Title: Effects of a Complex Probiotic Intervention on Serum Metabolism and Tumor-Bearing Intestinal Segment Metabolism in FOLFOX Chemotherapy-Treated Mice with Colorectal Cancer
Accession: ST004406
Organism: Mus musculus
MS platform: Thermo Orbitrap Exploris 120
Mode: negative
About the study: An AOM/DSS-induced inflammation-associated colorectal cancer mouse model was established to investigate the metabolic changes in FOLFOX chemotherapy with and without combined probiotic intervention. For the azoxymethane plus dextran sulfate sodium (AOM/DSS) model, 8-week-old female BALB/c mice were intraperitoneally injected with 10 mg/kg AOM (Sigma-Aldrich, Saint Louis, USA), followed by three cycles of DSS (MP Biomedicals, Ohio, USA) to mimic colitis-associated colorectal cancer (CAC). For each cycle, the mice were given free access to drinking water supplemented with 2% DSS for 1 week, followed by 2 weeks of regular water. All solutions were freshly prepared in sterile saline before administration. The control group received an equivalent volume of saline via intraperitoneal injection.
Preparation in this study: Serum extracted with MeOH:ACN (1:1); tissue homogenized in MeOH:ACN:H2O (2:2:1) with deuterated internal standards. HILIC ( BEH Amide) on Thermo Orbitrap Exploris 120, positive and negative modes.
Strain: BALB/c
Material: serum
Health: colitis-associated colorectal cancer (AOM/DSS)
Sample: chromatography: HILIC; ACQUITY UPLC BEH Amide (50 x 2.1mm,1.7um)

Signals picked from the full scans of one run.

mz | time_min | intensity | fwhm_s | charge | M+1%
297.152 | 0.25 | 1.9e7 | 3 | - | -
425.010 | 0.25 | 1.9e7 | 2 | - | -
446.992 | 0.25 | 1.6e7 | 2 | 1 | 20
291.958 | 0.25 | 8.9e6 | 2 | - | -
462.966 | 0.25 | 7.7e6 | 5 | - | -
247.027 | 0.25 | 5.8e6 | 3 | - | -
126.904 | 0.25 | 5.4e6 | 3 | - | -
301.037 | 0.25 | 2.4e6 | 2 | - | -
464.963 | 0.25 | 2.0e6 | 2 | - | -
212.001 | 0.26 | 2.5e9 | 3 | 1 | 9
602.444 | 0.26 | 8.0e7 | 2 | 1 | 36
574.449 | 0.26 | 6.8e7 | 2 | 1 | 37
616.460 | 0.26 | 4.8e7 | 2 | 1 | 36
588.464 | 0.26 | 4.2e7 | 2 | 1 | 43
677.533 | 0.26 | 2.1e7 | 2 | 1 | 43
223.027 | 0.26 | 1.8e7 | 3 | - | -
217.017 | 0.26 | 1.8e7 | 5 | - | -
112.985 | 0.26 | 1.7e7 | 3 | - | -
425.162 | 0.26 | 1.5e7 | 2 | - | -
239.059 | 0.26 | 1.5e7 | 2 | - | -
651.518 | 0.26 | 1.4e7 | 2 | 1 | 40
560.433 | 0.26 | 1.3e7 | 2 | 1 | 34
675.517 | 0.26 | 1.2e7 | 2 | 1 | 48
653.533 | 0.26 | 1.2e7 | 2 | 1 | 39
165.040 | 0.26 | 1.1e7 | 2 | - | -
79.957 | 0.26 | 1.1e7 | 3 | - | -
498.099 | 0.26 | 9.1e6 | 3 | - | -
1010.753 | 0.26 | 8.5e6 | 2 | 1 | 59
699.517 | 0.26 | 8.5e6 | 2 | 1 | 33
470.068 | 0.26 | 8.3e6 | 3 | - | -
701.533 | 0.26 | 7.1e6 | 2 | - | -
630.474 | 0.26 | 7.0e6 | 2 | - | -
627.517 | 0.26 | 6.6e6 | 2 | - | -
132.045 | 0.26 | 6.3e6 | 3 | - | -
218.996 | 0.26 | 5.6e6 | 5 | - | -
79.955 | 0.26 | 5.4e6 | 4 | - | -
461.362 | 0.26 | 4.4e6 | 2 | - | -
723.516 | 0.26 | 3.7e6 | 5 | 1 | 47
227.996 | 0.26 | 3.6e6 | 3 | - | -
314.077 | 0.26 | 3.0e6 | 2 | - | -
